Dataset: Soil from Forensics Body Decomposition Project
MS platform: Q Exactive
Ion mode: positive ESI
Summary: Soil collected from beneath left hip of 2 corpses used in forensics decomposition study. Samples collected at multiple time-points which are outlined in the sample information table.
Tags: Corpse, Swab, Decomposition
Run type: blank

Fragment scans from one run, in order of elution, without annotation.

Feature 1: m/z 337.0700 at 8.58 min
[83.0867,534]
[110.9533,506]
[127.8937,472]
[151.1114,552]
[296.1557,675]
[299.0649,999]
[308.9028,735]
[315.8885,875]
[316.0590,633]

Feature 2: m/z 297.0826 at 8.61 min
[87.0454,66]
[91.0578,207]
[159.9715,61]
[200.9219,58]
[225.0429,92]
[256.9117,57]
[266.9990,256]
[268.0037,63]
[274.9220,63]
[281.0557,250]
[282.0512,94]
[283.0300,999]
[284.0305,271]
[285.0314,93]

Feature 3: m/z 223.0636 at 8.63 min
[119.0494,170]
[121.0663,94]
[137.9642,114]
[149.0253,92]
[155.9746,679]
[156.9837,280]
[165.0569,134]
[174.9935,119]
[177.9562,475]
[178.1223,126]
[200.9721,771]
[201.9764,102]
[207.0358,91]
[223.0633,999]

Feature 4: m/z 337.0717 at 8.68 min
[75.0842,243]
[84.9612,261]
[297.0982,940]
[299.0657,999]
[300.0638,354]
[309.8575,364]
[315.8881,416]

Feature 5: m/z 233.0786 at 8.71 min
[84.9602,477]
[99.9884,199]
[113.9639,999]
[117.9992,154]
[131.9743,492]
[139.9835,153]
[163.0300,193]
[179.1091,186]
[194.9446,236]
[207.0533,489]
[210.9516,309]
[212.9542,169]
[224.8998,296]
[233.0777,629]

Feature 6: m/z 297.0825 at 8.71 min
[87.0445,115]
[91.0580,229]
[159.9715,56]
[225.0460,103]
[256.9111,82]
[265.0248,63]
[266.9987,246]
[268.0020,68]
[274.9209,62]
[281.0557,294]
[282.0508,111]
[283.0297,999]
[284.0301,318]
[285.0293,111]

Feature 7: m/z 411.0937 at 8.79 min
[87.0252,18]
[301.1448,94]
[355.2299,35]
[411.0937,999]

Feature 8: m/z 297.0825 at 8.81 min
[84.9608,58]
[87.0451,55]
[91.0578,282]
[159.9707,64]
[225.0462,119]
[256.9114,92]
[265.0242,65]
[267.0033,277]
[267.9987,96]
[281.0556,302]
[282.0555,97]
[283.0297,999]
[284.0304,331]
[285.0327,77]

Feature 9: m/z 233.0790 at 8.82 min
[84.9602,474]
[99.9874,283]
[113.9640,999]
[117.9987,173]
[131.9744,470]
[163.0278,253]
[194.9444,322]
[207.0536,499]
[210.9536,400]
[211.9302,180]
[217.1099,167]
[224.9023,338]
[228.9649,179]
[233.0782,744]

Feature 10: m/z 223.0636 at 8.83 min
[93.0713,107]
[119.0493,180]
[137.9641,119]
[155.9746,690]
[156.9837,260]
[165.0546,135]
[174.9931,121]
[176.9832,99]
[177.9563,474]
[178.1228,131]
[199.9966,110]
[200.9722,682]
[201.9767,102]
[223.0633,999]

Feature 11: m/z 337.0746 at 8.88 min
[84.9606,38]
[97.1023,47]
[105.0355,27]
[199.0086,28]
[251.7916,28]
[271.9708,28]
[283.7058,33]
[296.1537,62]
[299.0669,116]
[300.0654,40]
[309.8549,50]
[315.8856,79]
[316.0628,44]
[337.0788,999]

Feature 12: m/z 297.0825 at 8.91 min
[84.9610,52]
[87.0454,81]
[91.0588,209]
[218.9308,30]
[225.0461,72]
[256.9122,70]
[266.9988,298]
[268.0036,67]
[274.9212,80]
[281.0557,265]
[282.0556,67]
[283.0298,999]
[284.0354,298]
[285.0308,98]

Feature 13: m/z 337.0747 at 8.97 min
[97.1028,23]
[236.0221,25]
[296.1549,39]
[297.0982,40]
[299.0632,71]
[309.8575,38]
[337.0789,999]

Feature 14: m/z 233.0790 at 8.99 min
[84.9602,386]
[99.9885,251]
[113.9653,999]
[131.9760,562]
[163.0298,189]
[179.1093,215]
[193.9326,203]
[194.9450,281]
[206.9814,180]
[207.0541,470]
[210.9536,347]
[224.9028,300]
[228.9651,231]
[233.0780,835]
